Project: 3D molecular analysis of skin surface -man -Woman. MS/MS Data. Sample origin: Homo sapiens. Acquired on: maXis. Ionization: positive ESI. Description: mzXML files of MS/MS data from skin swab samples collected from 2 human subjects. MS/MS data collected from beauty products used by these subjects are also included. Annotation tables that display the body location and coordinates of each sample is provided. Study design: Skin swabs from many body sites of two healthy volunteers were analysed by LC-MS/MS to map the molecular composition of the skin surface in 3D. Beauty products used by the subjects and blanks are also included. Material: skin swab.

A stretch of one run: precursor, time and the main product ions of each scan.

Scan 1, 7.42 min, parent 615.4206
615.414   100.00%; 482.667   23.54%; 418.327   22.55%; 335.197   21.57%; 501.175   21.57%; 437.346   21.08%; 499.328   21.08%; 427.273   20.09%; 568.473   20.09%; 409.287   19.12%; 502.852   19.12%; 157.098   18.63%; 426.274   18.63%; 595.299   18.63%

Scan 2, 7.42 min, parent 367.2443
365.137   100.00%; 282.201   17.66%; 367.247   17.35%; 187.012   16.41%; 214.919   14.51%; 351.292   14.20%; 194.855   13.56%; 365.268   13.56%; 243.101   12.94%; 284.925   12.62%; 299.024   12.62%; 327.725   12.62%; 158.987   10.41%; 338.854   10.41%

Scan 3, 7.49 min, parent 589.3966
589.389   100.00%; 587.375   83.35%; 586.837   62.21%; 551.354   56.69%; 500.792   53.32%; 555.826   50.00%; 587.333   48.88%; 233.072   47.78%; 409.352   45.56%; 291.195   44.43%; 300.962   44.43%; 519.796   44.43%; 157.103   43.33%; 247.215   42.21%

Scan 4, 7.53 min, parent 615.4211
615.426   100.00%; 591.353   38.65%; 271.111   31.81%; 424.328   30.10%; 388.706   29.54%; 272.151   27.83%; 131.090   26.71%; 356.924   26.71%; 250.165   25.56%; 331.233   25.56%; 613.890   25.00%; 427.261   22.73%; 302.230   22.16%; 337.134   22.16%

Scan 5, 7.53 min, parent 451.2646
451.266   100.00%; 418.197   48.85%; 381.714   36.65%; 270.921   35.11%; 425.752   33.59%; 240.023   30.54%; 198.119   28.25%; 293.287   28.25%; 185.138   27.49%; 350.818   27.49%; 449.335   26.71%; 301.183   25.20%; 449.301   22.90%; 449.179   22.13%

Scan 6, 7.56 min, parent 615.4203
615.421   100.00%; 365.136   54.79%; 199.102   50.44%; 571.347   46.95%; 263.119   45.21%; 293.952   39.99%; 414.274   39.14%; 502.138   39.14%; 607.835   37.40%; 594.391   36.52%; 109.017   35.64%; 320.712   35.64%; 298.302   34.79%; 580.820   34.79%

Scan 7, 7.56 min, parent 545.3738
417.249   100.00%; 306.940   89.47%; 509.268   89.47%; 489.331   87.72%; 235.267   78.95%; 483.379   77.19%; 313.274   73.68%; 542.816   73.68%; 161.127   71.93%; 477.177   71.93%; 139.144   70.18%; 543.357   70.18%; 271.117   64.91%; 278.209   63.16%

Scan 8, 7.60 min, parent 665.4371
665.440   100.00%; 337.109   55.86%; 367.294   38.62%; 380.280   38.62%; 487.348   35.18%; 173.136   34.47%; 125.094   33.11%; 425.231   33.11%; 227.127   32.42%; 445.336   31.71%; 338.099   31.03%; 442.275   29.66%; 360.226   28.96%; 645.607   27.59%

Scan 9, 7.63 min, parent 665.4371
665.439   100.00%; 366.147   35.45%; 337.107   32.28%; 467.406   32.28%; 191.116   31.01%; 243.033   31.01%; 555.835   30.37%; 633.439   28.49%; 147.113   27.86%; 635.449   27.86%; 227.127   27.22%; 342.410   27.22%; 327.174   26.59%; 661.161   25.32%

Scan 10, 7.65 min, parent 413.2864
411.311   100.00%; 413.289   97.66%; 297.254   54.10%; 171.118   51.76%; 300.265   48.24%; 109.017   47.07%; 411.100   30.59%; 411.363   21.18%; 332.063   18.82%; 107.089   17.65%

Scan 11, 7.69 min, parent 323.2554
323.252   100.00%; 225.127   20.42%; 108.090   17.08%; 139.152   16.77%; 285.278   16.77%; 90.953   16.16%; 313.658   14.33%; 307.314   13.72%; 321.207   13.72%; 321.268   13.72%; 135.117   13.42%; 275.821   12.81%; 195.171   11.89%; 220.753   11.89%

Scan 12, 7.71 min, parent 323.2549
323.255   100.00%; 241.815   20.70%; 307.153   18.59%; 180.194   16.49%; 321.207   16.49%; 321.125   16.14%; 153.132   15.44%; 277.164   15.44%; 227.130   15.09%; 182.166   14.38%; 209.089   14.38%; 264.247   14.38%; 314.716   14.38%; 321.243   14.38%

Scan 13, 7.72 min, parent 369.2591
369.264   100.00%; 367.132   49.00%; 209.086   36.91%; 142.156   32.23%; 152.945   27.51%; 280.288   26.86%; 167.147   25.51%; 207.948   24.83%; 308.288   24.83%; 277.164   23.49%; 325.206   18.79%; 285.003   17.44%; 245.047   16.77%; 254.827   16.11%

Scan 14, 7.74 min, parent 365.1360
365.136   100.00%; 267.840   12.28%; 226.944   9.65%; 214.036   9.43%; 319.194   9.21%; 198.817   7.89%; 140.121   7.46%; 349.276   7.46%; 323.369   7.02%; 341.247   6.58%; 343.269   6.58%; 158.959   6.14%; 261.813   6.14%; 259.022   5.92%

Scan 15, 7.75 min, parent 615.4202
615.419   100.00%; 425.340   22.40%; 128.063   21.20%; 153.095   18.40%; 595.401   18.01%; 613.411   16.80%; 337.171   16.39%; 228.157   16.00%; 425.165   16.00%; 580.441   16.00%; 176.172   14.79%; 445.290   14.79%; 519.279   14.79%; 329.265   14.40%

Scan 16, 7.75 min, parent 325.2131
287.289   100.00%; 209.204   96.04%; 237.176   84.28%; 187.164   70.61%; 224.018   68.63%; 267.264   68.63%; 249.253   60.77%; 309.267   60.77%; 323.266   60.77%

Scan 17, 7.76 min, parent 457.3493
457.349   100.00%; 455.240   21.40%; 189.171   20.67%; 287.214   18.44%; 393.331   16.60%; 426.759   16.60%; 347.259   16.24%; 414.380   16.24%; 449.310   15.50%; 291.198   14.76%; 441.363   14.76%; 455.176   14.39%; 324.046   14.03%; 239.231   13.65%

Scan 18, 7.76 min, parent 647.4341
647.438   100.00%; 645.406   26.10%; 537.362   21.34%; 205.105   20.15%; 645.368   19.37%; 307.157   18.97%; 645.478   18.97%; 277.171   17.79%; 645.872   17.79%; 453.348   16.60%; 533.342   16.60%; 439.275   16.21%; 458.326   16.21%; 107.089   15.81%

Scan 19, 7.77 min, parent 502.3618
502.365   100.00%; 247.092   41.67%; 419.708   40.76%; 245.132   38.89%; 319.191   37.99%; 294.929   37.05%; 362.928   36.11%; 481.843   36.11%; 429.498   35.21%; 437.279   35.21%; 315.748   34.27%; 337.193   34.27%; 263.235   33.35%; 476.095   32.41%

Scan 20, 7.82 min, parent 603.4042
603.406   100.00%; 249.171   22.55%; 316.222   21.57%; 426.299   20.09%; 457.366   19.60%; 264.159   18.14%; 272.239   18.14%; 505.341   18.14%; 404.021   17.65%; 454.862   17.65%; 585.333   17.65%; 171.102   16.66%; 365.158   16.66%; 135.078   15.20%

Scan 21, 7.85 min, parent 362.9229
340.699   100.00%; 226.946   94.53%; 164.084   92.74%; 294.925   83.68%; 231.170   72.74%; 89.944   63.63%; 102.070   60.00%; 163.068   56.37%; 324.246   56.37%; 284.294   54.57%; 299.128   50.94%; 344.103   49.10%; 361.205   47.26%; 159.112   41.84%

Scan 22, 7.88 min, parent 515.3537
515.353   100.00%; 513.358   24.94%; 513.323   21.22%; 513.400   16.44%; 355.223   14.86%; 377.248   14.32%; 457.311   12.47%; 109.047   11.94%; 400.253   11.94%; 158.962   11.67%; 308.875   11.41%; 351.213   11.41%; 411.323   11.14%; 261.163   10.88%

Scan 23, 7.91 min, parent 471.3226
371.218   100.00%; 393.789   88.23%; 313.274   82.34%; 159.115   76.45%; 455.347   76.45%; 217.113   74.52%; 469.379   74.52%; 201.159   72.54%; 291.270   70.57%; 308.145   70.57%; 316.906   70.57%; 454.684   70.57%; 191.070   66.65%; 109.070   62.74%

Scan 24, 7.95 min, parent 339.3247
337.105   100.00%; 135.053   19.15%; 150.139   18.80%; 308.201   18.44%; 251.249   17.72%; 136.105   17.37%; 323.283   17.37%; 195.169   15.95%; 185.153   15.25%; 322.314   14.89%; 77.991   14.18%; 219.212   14.18%; 321.308   14.18%; 114.132   13.83%

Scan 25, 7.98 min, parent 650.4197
648.438   100.00%; 647.355   94.87%; 647.456   94.87%; 650.414   85.89%; 508.312   78.22%; 647.394   76.90%; 526.059   70.51%; 455.350   67.97%; 634.596   62.84%; 479.301   58.98%; 635.436   58.98%; 648.916   57.71%; 136.091   56.40%; 226.944   56.40%

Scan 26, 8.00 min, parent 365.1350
365.136   100.00%; 252.168   7.79%; 363.253   7.79%; 121.064   6.87%; 363.186   6.72%; 363.277   6.57%; 179.956   6.41%; 303.141   5.95%; 243.091   5.80%; 206.098   5.50%; 345.899   4.58%; 363.110   4.28%; 295.117   4.12%; 188.891   3.82%

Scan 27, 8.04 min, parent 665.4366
665.437   100.00%; 663.427   44.95%; 663.467   40.50%; 661.454   35.45%; 369.238   31.01%; 319.305   29.74%; 513.341   29.74%; 599.312   29.74%; 337.218   29.13%; 648.358   27.86%; 163.142   26.59%; 466.215   25.95%; 120.085   25.32%; 301.207   25.32%

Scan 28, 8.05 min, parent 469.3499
469.350   100.00%; 451.392   19.79%; 319.227   16.66%; 239.231   15.62%; 213.111   15.28%; 453.325   14.93%; 324.745   14.23%; 451.341   13.89%; 467.326   13.54%; 425.284   13.20%; 466.315   11.80%; 454.336   11.46%; 223.152   11.11%; 375.336   10.77%

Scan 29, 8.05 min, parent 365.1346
365.136   100.00%; 251.160   13.83%; 270.832   10.60%; 307.261   10.14%; 145.105   9.91%; 362.659   9.91%; 146.973   8.98%; 363.281   8.98%; 252.873   8.76%; 319.266   8.76%; 323.254   8.76%; 351.739   8.53%; 358.743   8.06%; 229.091   7.84%

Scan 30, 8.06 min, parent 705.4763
226.954   100.00%; 703.445   100.00%; 195.107   81.81%; 700.854   78.79%; 702.509   75.77%; 636.438   71.21%; 667.450   69.72%; 149.134   66.65%; 225.107   65.16%; 391.111   65.16%; 217.894   63.63%; 442.865   63.63%; 561.376   63.63%; 629.403   63.63%

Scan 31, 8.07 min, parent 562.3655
562.365   100.00%; 559.890   26.34%; 559.367   14.82%; 560.393   14.12%; 230.142   13.42%; 254.318   12.94%; 559.410   12.94%; 249.080   12.71%; 551.381   12.47%; 449.284   11.77%; 493.323   11.77%; 291.168   11.53%; 397.347   11.53%; 348.242   10.35%

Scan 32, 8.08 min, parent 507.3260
505.347   100.00%; 327.300   35.30%; 489.820   33.52%; 485.815   31.76%; 287.157   29.42%; 441.279   28.83%; 323.018   26.46%; 304.216   25.88%; 305.888   23.54%; 133.084   22.94%; 393.240   22.94%; 437.175   22.94%; 464.330   21.18%; 487.268   20.59%

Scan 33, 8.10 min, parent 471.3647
471.363   100.00%; 307.216   51.86%; 393.907   51.86%; 419.243   51.86%; 453.341   49.07%; 398.761   46.29%; 263.115   45.36%; 146.070   42.60%; 351.265   41.67%; 339.231   38.89%; 281.091   36.11%; 275.232   34.25%; 451.307   34.25%; 192.945   33.33%

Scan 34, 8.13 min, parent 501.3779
483.374   100.00%; 313.274   85.69%; 245.138   70.85%; 227.128   55.96%; 484.369   44.65%; 326.260   32.74%; 314.281   30.96%; 299.004   29.76%; 153.085   27.98%; 342.767   27.98%; 499.328   27.98%; 149.083   27.39%; 186.161   27.39%; 207.102   26.78%

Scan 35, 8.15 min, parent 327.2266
327.227   100.00%; 325.190   21.70%; 135.009   18.60%; 178.169   17.44%; 210.216   17.44%; 267.154   15.50%; 181.155   12.02%; 141.133   11.24%; 266.263   10.47%; 325.269   9.30%; 262.915   7.37%; 219.967   5.04%

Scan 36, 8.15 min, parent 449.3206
449.320   100.00%; 447.308   46.02%; 145.100   44.43%; 122.831   37.30%; 188.148   34.91%; 247.165   34.91%; 299.190   34.91%; 148.893   33.33%; 363.311   33.33%; 391.364   33.33%; 381.298   32.54%; 435.325   30.96%; 301.670   29.37%; 412.276   28.56%

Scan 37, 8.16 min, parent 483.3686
483.372   100.00%; 227.130   41.99%; 481.318   38.53%; 241.227   29.44%; 481.349   29.44%; 414.250   27.71%; 239.242   24.67%; 282.830   22.51%; 457.519   21.22%; 240.949   20.78%; 277.082   18.62%; 327.225   17.75%; 469.345   17.32%; 373.303   16.46%

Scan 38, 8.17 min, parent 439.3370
439.339   100.00%; 437.323   90.92%; 327.218   55.32%; 265.244   37.89%; 437.371   31.81%; 381.361   25.76%; 262.919   25.00%; 329.226   23.49%; 419.126   23.49%; 415.925   22.73%; 125.060   21.97%; 369.181   21.97%; 394.809   21.97%; 301.822   18.95%

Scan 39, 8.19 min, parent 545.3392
545.346   100.00%; 233.081   24.69%; 543.331   21.06%; 493.603   20.24%; 469.357   17.00%; 215.062   16.60%; 315.243   15.78%; 494.381   15.38%; 449.310   14.58%; 521.668   13.35%; 211.140   12.55%; 427.323   10.93%; 529.694   10.93%; 462.783   10.12%

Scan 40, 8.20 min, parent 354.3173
313.289   100.00%; 235.246   39.72%; 331.311   36.89%; 139.149   34.74%; 337.252   31.20%; 205.190   29.08%; 325.319   29.08%; 185.149   27.66%; 249.184   27.66%; 319.289   23.40%; 332.296   23.40%; 295.279   22.69%; 129.069   20.57%; 257.257   20.57%

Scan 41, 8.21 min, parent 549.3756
546.345   100.00%; 547.344   85.37%; 188.083   65.37%; 362.250   65.37%; 383.170   64.03%; 529.126   64.03%; 437.795   61.36%; 546.416   61.36%; 547.402   56.01%; 545.341   53.34%; 513.309   49.33%; 328.295   48.00%; 509.991   48.00%; 505.225   44.02%

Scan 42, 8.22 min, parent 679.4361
679.445   100.00%; 677.487   49.37%; 677.413   44.31%; 677.405   43.04%; 365.144   35.45%; 182.921   32.91%; 184.884   32.28%; 451.227   32.28%; 440.348   27.86%; 503.343   26.59%; 613.319   26.59%; 107.083   24.68%; 635.317   24.68%; 675.439   24.68%

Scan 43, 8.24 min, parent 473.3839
455.369   100.00%; 456.374   45.24%; 217.145   20.75%; 313.270   19.73%; 362.276   18.71%; 471.334   18.71%; 471.342   18.03%; 240.242   14.97%; 275.223   14.97%; 404.921   14.97%; 363.155   14.62%; 239.245   13.61%; 390.100   13.61%; 471.359   13.61%

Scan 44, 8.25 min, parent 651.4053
651.412   100.00%; 649.433   81.98%; 377.267   63.09%; 177.132   48.66%; 227.016   46.85%; 117.047   42.33%; 128.954   42.33%; 394.314   40.55%; 431.910   38.75%; 251.258   37.84%; 630.432   37.84%; 648.454   37.84%; 649.509   37.84%; 472.527   36.04%

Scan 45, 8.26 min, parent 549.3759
549.372   100.00%; 547.357   32.08%; 547.411   22.08%; 503.267   20.84%; 495.408   20.42%; 481.329   20.00%; 237.964   18.75%; 335.251   18.33%; 414.063   17.92%; 180.986   17.08%; 291.171   17.08%; 253.107   14.17%; 458.136   13.75%; 261.031   12.50%

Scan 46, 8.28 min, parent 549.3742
549.376   100.00%; 547.353   18.13%; 547.387   18.13%; 516.461   17.15%; 228.124   15.86%; 547.439   15.54%; 250.120   14.89%; 293.219   14.23%; 505.354   14.23%; 507.365   14.23%; 479.325   13.27%; 137.067   12.94%; 288.930   12.94%; 391.233   12.94%

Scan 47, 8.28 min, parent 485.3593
483.373   100.00%; 160.088   49.52%; 369.796   48.50%; 465.282   48.50%; 101.057   45.48%; 445.394   44.46%; 421.316   43.45%; 110.885   42.43%; 443.334   38.39%; 483.274   38.39%; 257.157   36.39%; 275.213   34.36%; 226.947   32.33%; 346.851   31.33%

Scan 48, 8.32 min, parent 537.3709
339.250   100.00%; 183.142   97.92%; 535.372   91.68%; 535.795   91.68%; 213.190   87.52%; 467.329   87.52%; 535.482   87.52%; 175.109   85.44%; 226.952   85.44%; 497.347   83.36%; 316.222   81.28%; 432.841   81.28%; 534.367   81.28%; 352.139   79.20%

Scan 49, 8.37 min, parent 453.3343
453.333   100.00%; 262.215   23.50%; 414.276   22.58%; 169.189   21.66%; 417.420   19.81%; 171.107   16.59%; 413.266   16.13%; 386.277   15.21%; 329.171   14.28%; 419.313   13.83%; 155.101   12.45%; 451.331   11.52%; 221.150   5.99%; 447.001   4.61%

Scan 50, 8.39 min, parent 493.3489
453.326   100.00%; 493.349   57.76%; 454.338   44.65%; 327.206   29.13%; 424.870   27.17%; 119.084   26.22%; 487.800   25.24%; 237.118   24.27%; 455.347   22.33%; 349.109   21.36%; 491.334   20.39%; 390.694   19.90%; 213.099   19.42%; 446.816   19.42%

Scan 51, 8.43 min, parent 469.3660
469.369   100.00%; 147.077   39.28%; 467.208   37.87%; 131.090   36.43%; 353.283   35.01%; 411.335   35.01%; 208.172   34.28%; 215.185   32.86%; 202.168   30.71%; 451.354   30.71%; 177.148   30.00%; 219.174   30.00%; 201.159   29.30%; 259.236   28.56%

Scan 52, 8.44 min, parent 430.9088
226.950   100.00%; 247.869   29.83%; 428.300   27.22%; 158.967   26.71%; 205.261   26.71%; 231.203   24.61%; 294.947   19.90%; 362.921   19.90%; 393.382   19.90%; 313.013   17.27%; 412.425   17.27%; 177.164   16.75%; 320.291   16.75%; 429.378   16.75%

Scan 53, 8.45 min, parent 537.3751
537.380   100.00%; 265.186   46.78%; 494.974   46.78%; 535.366   44.95%; 163.002   41.28%; 280.145   41.28%; 400.910   41.28%; 175.109   40.36%; 136.118   37.62%; 344.306   35.79%; 362.977   34.86%; 445.319   33.94%; 172.203   33.03%; 522.391   33.03%

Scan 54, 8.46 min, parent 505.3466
505.351   100.00%; 503.320   13.83%; 144.925   11.79%; 186.884   11.57%; 184.878   10.21%; 351.142   9.98%; 343.217   8.62%; 503.374   8.62%; 389.849   7.93%; 234.121   7.48%; 461.324   7.03%; 503.826   7.03%; 249.124   6.81%; 502.384   5.90%

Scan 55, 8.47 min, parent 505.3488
505.347   100.00%; 319.273   15.98%; 406.352   15.65%; 494.009   14.06%; 485.368   13.42%; 135.080   13.10%; 467.389   11.82%; 503.294   11.82%; 249.146   11.50%; 503.354   11.50%; 467.359   11.18%; 373.292   10.86%; 440.176   10.86%; 478.003   10.54%

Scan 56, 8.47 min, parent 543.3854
543.388   100.00%; 523.387   31.42%; 200.950   30.13%; 495.342   28.86%; 385.859   27.56%; 541.365   27.56%; 538.304   26.29%; 140.979   25.63%; 540.412   25.63%; 308.893   24.35%; 541.398   23.07%; 147.084   21.15%; 261.011   18.59%; 459.821   14.10%

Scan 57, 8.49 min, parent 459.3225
459.325   100.00%; 316.771   34.47%; 457.316   28.81%; 422.207   27.69%; 457.288   25.98%; 456.366   20.90%; 441.313   20.34%; 419.244   19.21%; 279.156   18.08%; 457.301   18.08%; 457.366   18.08%; 399.286   16.94%; 415.357   14.69%; 440.344   14.69%

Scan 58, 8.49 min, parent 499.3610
499.363   100.00%; 459.304   27.42%; 226.949   27.03%; 433.309   21.78%; 462.317   17.74%; 393.248   17.33%; 362.913   16.93%; 496.317   16.93%; 496.392   16.53%; 158.962   16.13%; 279.798   15.72%; 391.289   15.32%; 447.540   15.32%; 227.943   14.92%

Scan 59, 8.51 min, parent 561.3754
561.375   100.00%; 559.396   19.71%; 559.360   17.40%; 201.950   13.62%; 163.109   13.33%; 493.347   12.76%; 307.160   12.46%; 523.292   12.46%; 531.285   12.46%; 231.116   12.18%; 183.126   11.88%; 226.950   11.88%; 488.869   11.88%; 445.349   11.02%

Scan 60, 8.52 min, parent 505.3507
505.347   100.00%; 271.301   11.41%; 437.333   10.79%; 457.391   10.79%; 431.757   10.58%; 459.241   9.96%; 463.362   9.13%; 151.094   8.30%; 489.327   7.68%; 251.287   7.26%; 503.332   7.06%; 461.340   6.85%; 464.367   6.64%; 257.040   6.23%

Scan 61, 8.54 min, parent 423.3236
423.320   100.00%; 101.906   23.43%; 193.197   22.97%; 301.252   19.82%; 232.064   19.37%; 397.784   18.92%; 202.134   18.02%; 275.239   18.02%; 192.177   17.11%; 421.394   16.66%; 191.183   16.21%; 121.103   15.77%; 360.029   15.32%; 305.036   14.42%

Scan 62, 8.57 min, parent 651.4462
651.440   100.00%; 649.439   59.13%; 465.356   30.20%; 548.026   30.20%; 648.100   29.57%; 161.107   26.42%; 295.309   26.42%; 307.230   25.78%; 364.199   25.78%; 467.341   25.78%; 294.936   25.15%; 383.228   25.15%; 259.159   24.52%; 389.307   24.52%

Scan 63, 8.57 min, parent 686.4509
686.453   100.00%; 223.095   30.91%; 684.027   25.61%; 662.339   25.12%; 457.353   21.74%; 653.070   21.74%; 158.969   21.25%; 385.198   21.25%; 397.210   21.25%; 684.447   21.25%; 398.229   20.78%; 517.369   20.78%; 564.394   20.78%; 648.414   20.29%

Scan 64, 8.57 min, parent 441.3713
441.369   100.00%; 135.119   51.04%; 123.120   50.00%; 94.072   48.96%; 243.200   47.92%; 305.206   45.85%; 135.057   44.81%; 99.082   43.77%; 192.183   43.77%; 439.322   43.77%; 247.205   40.63%; 405.366   40.63%; 330.249   39.60%; 219.209   36.46%

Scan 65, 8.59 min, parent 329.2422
329.246   100.00%; 203.867   25.15%; 289.147   24.05%; 117.929   20.76%; 301.325   18.03%; 285.272   16.94%; 200.860   14.76%

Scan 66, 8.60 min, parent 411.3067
411.312   100.00%; 157.113   48.14%; 346.833   41.67%; 392.333   40.75%; 251.183   38.89%; 409.226   37.04%; 267.274   31.47%; 409.287   31.47%; 298.134   30.57%; 321.318   30.57%; 369.349   27.78%; 195.968   25.00%; 91.863   22.22%; 263.296   20.37%

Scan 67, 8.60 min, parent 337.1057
337.103   100.00%; 97.109   17.43%; 146.104   17.02%; 335.212   15.36%; 95.034   14.53%; 322.314   11.62%; 253.164   7.06%; 185.870   6.64%

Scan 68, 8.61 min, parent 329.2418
329.244   100.00%; 98.112   25.95%; 149.066   21.08%; 327.203   20.54%; 288.177   18.92%; 196.922   16.76%; 327.138   16.21%; 197.181   11.89%; 268.264   7.57%

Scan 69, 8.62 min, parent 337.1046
337.101   100.00%; 137.130   18.09%; 280.215   18.09%; 123.118   17.76%; 177.835   15.78%; 335.171   15.78%; 151.146   11.84%; 309.307   11.51%; 303.298   8.88%; 335.135   7.24%

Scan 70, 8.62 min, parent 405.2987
405.296   100.00%; 367.245   15.54%; 125.063   14.34%; 244.216   13.55%; 324.236   13.15%; 341.236   12.35%; 403.261   10.36%; 358.306   8.76%; 402.726   7.17%

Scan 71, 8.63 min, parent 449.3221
449.322   100.00%; 361.670   14.33%; 101.055   13.16%; 201.003   12.57%; 286.095   12.57%; 243.946   11.40%; 296.079   11.11%; 444.249   11.11%; 447.350   10.24%; 205.181   9.94%; 350.818   9.94%; 233.126   9.06%; 244.979   9.06%; 259.022   8.48%

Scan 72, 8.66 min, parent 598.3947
598.398   100.00%; 595.940   21.86%; 562.358   21.22%; 595.878   16.39%; 595.440   15.43%; 596.435   15.43%; 304.959   14.15%; 327.221   14.15%; 566.429   14.15%; 580.709   14.15%; 119.140   13.18%; 229.192   12.22%; 427.374   12.22%; 577.376   12.22%

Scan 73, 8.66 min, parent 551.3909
551.391   100.00%; 133.091   36.21%; 548.357   35.13%; 508.666   30.81%; 549.370   29.20%; 417.241   25.95%; 343.103   25.42%; 265.163   23.78%; 353.200   23.78%; 518.975   23.78%; 200.203   22.71%; 540.851   21.62%; 543.887   21.08%; 385.358   20.00%

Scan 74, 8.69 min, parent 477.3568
477.355   100.00%; 385.417   20.68%; 461.351   17.30%; 458.311   15.78%; 413.173   15.42%; 475.328   15.04%; 475.371   14.28%; 339.195   13.54%; 336.678   12.03%; 364.921   11.28%; 369.131   10.53%; 136.116   9.77%; 436.381   9.40%; 380.937   6.39%

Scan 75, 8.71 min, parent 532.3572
532.355   100.00%; 529.331   18.27%; 530.375   14.33%; 529.371   11.47%; 232.124   9.14%; 212.199   8.78%; 521.348   8.78%; 294.160   8.25%; 521.852   8.06%; 226.953   7.71%; 140.819   7.35%; 522.362   7.35%; 500.342   6.81%; 257.164   6.45%

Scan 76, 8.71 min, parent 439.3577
439.356   100.00%; 177.125   24.13%; 295.175   24.13%; 121.066   21.98%; 111.118   21.12%; 180.146   21.12%; 191.141   20.26%; 147.123   19.82%; 437.384   19.82%; 118.964   19.40%; 213.102   19.40%; 233.071   19.40%; 213.160   18.97%; 428.652   18.97%

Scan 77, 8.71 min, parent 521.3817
521.381   100.00%; 519.348   37.23%; 168.111   21.34%; 243.237   19.25%; 473.323   17.58%; 388.859   16.74%; 462.354   16.74%; 451.354   16.32%; 368.336   15.06%; 295.233   13.81%; 267.274   13.39%; 235.127   12.98%; 519.405   12.55%; 264.994   12.13%

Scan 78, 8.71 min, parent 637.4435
637.440   100.00%; 599.399   44.73%; 279.156   21.13%; 546.373   19.36%; 283.207   17.96%; 133.105   17.60%; 635.445   17.25%; 113.054   16.55%; 362.924   16.20%; 127.076   15.84%; 303.182   15.84%; 293.144   15.49%; 430.942   15.49%; 609.774   15.49%

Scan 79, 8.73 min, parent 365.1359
365.134   100.00%; 226.951   13.45%; 338.257   10.97%; 77.977   10.56%; 250.007   7.87%; 243.091   7.66%; 158.977   7.45%; 213.125   7.45%; 223.283   7.24%; 267.931   7.24%; 325.071   6.21%; 169.049   2.69%

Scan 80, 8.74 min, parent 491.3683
491.368   100.00%; 489.340   54.00%; 488.828   27.37%; 451.717   23.95%; 489.414   22.06%; 382.336   20.53%; 488.314   17.87%; 447.308   17.11%; 333.380   16.35%; 287.032   15.21%; 301.238   14.83%; 383.212   14.45%; 353.825   13.31%; 270.996   11.41%

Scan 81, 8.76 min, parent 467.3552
467.355   100.00%; 465.162   20.64%; 216.917   19.73%; 199.011   18.35%; 277.254   16.97%; 465.308   16.97%; 447.321   14.67%; 465.128   14.67%; 465.342   14.22%; 399.290   13.76%; 461.145   13.31%; 462.462   11.01%

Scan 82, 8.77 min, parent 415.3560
415.358   100.00%; 355.328   16.32%; 413.252   16.32%; 97.062   15.75%; 173.131   15.75%; 95.088   14.58%; 160.128   13.71%; 209.120   13.42%; 109.078   12.83%; 164.158   12.83%; 379.140   11.95%; 107.052   11.37%; 157.098   11.37%; 194.111   10.21%

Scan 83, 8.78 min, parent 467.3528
224.895   100.00%; 422.363   92.43%; 167.992   75.42%; 401.257   75.42%; 418.331   71.68%; 271.137   67.89%; 465.343   66.00%; 199.148   64.14%; 464.360   64.14%; 427.294   50.93%; 379.186   49.03%; 465.373   49.03%; 465.437   33.94%

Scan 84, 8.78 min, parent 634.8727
226.954   100.00%; 477.365   88.53%; 158.961   77.14%; 430.917   77.14%; 294.939   59.40%; 211.096   56.27%; 455.371   54.17%; 321.236   50.00%; 359.240   48.97%; 566.882   48.97%; 632.307   48.97%; 149.100   47.93%; 219.138   46.90%; 347.070   46.90%

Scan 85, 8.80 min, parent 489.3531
489.353   100.00%; 233.112   15.84%; 474.385   6.98%; 487.377   6.85%; 123.045   5.77%; 224.107   5.77%; 234.108   5.64%; 394.768   5.23%; 451.303   5.23%; 468.827   4.97%; 235.120   4.83%; 411.665   4.83%; 197.209   4.43%; 486.333   4.43%

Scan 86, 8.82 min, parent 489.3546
489.353   100.00%; 233.116   36.69%; 234.127   18.35%; 433.284   16.19%; 234.105   15.83%; 216.934   14.75%; 245.817   14.75%; 424.316   14.03%; 449.331   14.03%; 226.953   13.67%; 352.901   12.95%; 316.721   12.23%; 474.810   12.23%; 487.282   12.23%

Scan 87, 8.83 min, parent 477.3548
477.353   100.00%; 425.038   24.08%; 444.307   19.19%; 264.133   18.37%; 475.324   17.55%; 275.969   16.32%; 433.206   15.92%; 306.205   15.52%; 375.259   15.52%; 260.883   14.70%; 127.110   14.28%; 329.215   14.28%; 412.760   14.28%; 273.104   13.06%

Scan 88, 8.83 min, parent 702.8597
226.951   100.00%; 365.135   87.40%; 566.893   77.93%; 403.237   70.07%; 702.866   55.13%; 700.781   51.95%; 158.973   48.83%; 699.493   45.68%; 498.908   43.31%; 565.785   42.53%; 367.164   37.01%; 700.544   37.01%; 383.376   36.23%; 419.239   36.23%

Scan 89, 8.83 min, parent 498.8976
226.950   100.00%; 158.964   23.17%; 430.926   17.88%; 362.925   17.48%; 294.932   15.86%; 294.956   15.86%; 497.377   15.86%; 497.341   13.82%; 431.451   13.42%; 333.152   13.01%; 435.167   13.01%; 450.124   12.60%; 240.097   10.97%; 495.727   8.94%

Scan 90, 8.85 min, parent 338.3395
338.339   100.00%; 240.230   56.64%; 206.215   34.35%; 205.193   30.13%; 259.724   30.13%; 321.320   29.52%; 114.090   28.93%; 259.156   28.93%; 265.247   27.71%; 303.356   25.90%; 304.299   25.90%; 257.963   25.31%; 273.179   25.31%; 133.880   23.51%

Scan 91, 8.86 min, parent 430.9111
362.925   100.00%; 226.951   90.23%; 294.934   60.16%; 227.966   47.97%; 366.181   38.21%; 428.224   38.21%; 165.159   37.40%; 158.958   35.77%; 428.373   34.96%; 429.371   34.96%; 267.209   33.33%; 135.119   32.52%; 158.892   30.88%; 182.975   30.88%
